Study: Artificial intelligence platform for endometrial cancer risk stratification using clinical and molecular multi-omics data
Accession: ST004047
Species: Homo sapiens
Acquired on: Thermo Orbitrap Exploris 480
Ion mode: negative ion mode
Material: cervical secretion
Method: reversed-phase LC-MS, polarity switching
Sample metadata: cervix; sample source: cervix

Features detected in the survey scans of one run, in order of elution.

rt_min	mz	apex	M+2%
9.34	341.999	4.2e5	-
9.35	112.986	2.6e6	-
9.35	569.381	2.6e6	-
9.35	858.521	2.1e6	-
9.35	307.194	1.0e6	-
9.35	536.299	8.0e5	-
9.35	465.358	7.0e5	-
9.35	622.208	6.4e5	-
9.35	140.010	6.1e5	-
9.35	310.177	4.5e5	-
9.36	161.894	2.1e6	-
9.36	761.580	2.1e6	-
9.36	483.272	2.0e6	-
9.36	764.555	1.9e6	-
9.36	645.388	1.8e6	-
9.36	687.544	1.6e6	-
9.36	225.059	7.3e5	-
9.36	178.888	7.2e5	-
9.36	701.459	6.1e5	-
9.36	122.033	5.0e5	-
9.36	393.374	4.0e5	-
9.36	869.563	3.9e5	-
9.38	156.895	2.5e6	-
9.38	269.248	1.1e6	-
9.39	448.351	6.7e5	-
9.39	175.889	4.7e5	-
9.40	201.941	1.5e6	-
9.40	388.252	1.3e6	-
9.40	765.558	7.6e5	-
9.40	117.925	6.6e5	-
9.40	790.568	5.3e5	-
9.40	751.543	4.6e5	-
9.40	98.956	4.5e5	-
9.40	817.534	4.2e5	-
9.40	91.062	3.9e5	-
9.41	412.307	1.3e6	-
9.41	657.434	1.3e6	-
9.41	206.942	8.9e5	-
9.41	548.299	8.8e5	-
9.41	489.278	8.6e5	-
9.41	810.527	6.5e5	-
9.41	239.075	5.9e5	-
9.42	399.268	1.6e6	-
9.43	506.288	2.3e6	-
9.43	94.981	1.8e6	-
9.43	114.934	1.6e6	-
9.43	241.072	1.5e6	-
9.43	100.926	1.2e6	-
9.44	533.454	2.8e6	-
9.44	239.085	2.6e6	-
9.44	534.458	1.7e6	-
9.44	337.236	1.5e6	-
9.44	283.227	1.5e6	-
9.44	1064.826	1.3e6	-
9.44	355.158	1.2e6	-
9.44	126.905	8.2e5	-
9.44	180.860	6.9e5	-
9.45	164.895	2.6e6	-
9.45	381.247	2.4e6	-
9.45	409.236	2.0e6	-
9.45	382.250	1.1e6	-
9.45	295.228	1.0e6	-
9.45	957.799	7.5e5	-
9.45	160.979	7.4e5	-
9.45	97.931	7.0e5	-
9.45	117.936	6.3e5	-
9.46	613.408	2.3e6	-
9.46	547.319	2.1e6	-
9.46	537.488	1.7e6	-
9.46	559.471	1.2e6	-
9.46	223.028	7.8e5	-
9.46	196.854	7.6e5	-
9.46	130.929	6.2e5	-
9.47	113.926	2.7e6	-
9.47	789.512	1.9e6	-
9.47	786.528	1.2e6	-
9.47	812.543	1.0e6	-
9.47	70.313	9.6e5	-
9.49	447.348	1.6e6	-
9.49	117.919	1.5e6	-
9.49	561.488	9.2e5	-
9.49	225.070	8.0e5	-
9.49	338.208	7.3e5	-
9.49	291.200	6.7e5	-
9.49	370.242	6.6e5	-
9.49	254.221	5.8e5	-
9.49	519.405	5.2e5	-
9.49	592.466	5.0e5	-
9.50	327.254	2.3e6	-
9.50	391.225	2.0e6	-
9.50	436.255	1.7e6	-
9.50	585.304	1.2e6	-
9.50	473.363	1.2e6	-
9.50	769.557	7.3e5	-
9.50	268.236	5.6e5	-
9.50	557.309	5.4e5	-
9.50	358.260	5.3e5	-
9.50	537.416	4.4e5	-
9.51	745.486	2.5e6	-
9.51	842.591	1.9e6	17
